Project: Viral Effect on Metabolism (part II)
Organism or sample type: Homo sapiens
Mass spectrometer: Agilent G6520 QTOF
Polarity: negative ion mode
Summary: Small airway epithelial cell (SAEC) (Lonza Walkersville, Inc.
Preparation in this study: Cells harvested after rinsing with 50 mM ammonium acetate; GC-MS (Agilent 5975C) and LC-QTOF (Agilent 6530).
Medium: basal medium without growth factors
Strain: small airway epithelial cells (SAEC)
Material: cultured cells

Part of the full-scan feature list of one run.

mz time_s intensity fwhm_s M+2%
445.290 115 3.3e3 9 -
502.348 115 2.6e3 13 -
581.368 116 2.0e4 19 -
390.254 116 1.2e4 17 -
487.286 116 8.9e3 18 73
591.336 116 6.9e3 19 -
476.334 116 6.0e3 8 -
391.252 116 4.2e3 12 -
347.213 116 3.8e3 19 -
511.318 116 3.6e3 10 -
624.406 116 3.2e3 15 -
450.309 116 3.0e3 14 -
982.993 117 5.2e4 4 -
433.296 117 5.1e4 16 15
1040.037 117 1.5e4 4 -
1176.235 117 1.2e4 4 -
955.972 117 1.1e4 4 -
1034.992 117 3.6e3 6 -
563.550 119 4.8e3 10 -
599.524 119 3.0e3 13 45
366.337 120 1.5e4 12 -
242.177 120 1.3e4 13 7
426.358 120 9.7e3 17 -
396.348 120 7.7e3 14 -
157.123 121 1.2e4 20 -
336.327 122 1.2e5 12 4
308.295 122 6.5e3 13 -
427.126 123 7.5e3 14 42
123.012 123 4.8e3 24 -
205.160 128 2.8e3 17 -
253.073 132 3.3e3 10 -
475.223 134 4.0e3 18 -
253.020 135 8.9e3 13 -
275.094 135 2.8e3 11 -
265.148 136 3.7e5 11 6
221.028 136 9.1e4 12 6
321.210 136 1.5e4 12 14
297.153 136 1.2e4 12 -
339.199 136 6.2e3 14 -
116.961 136 3.7e3 25 -
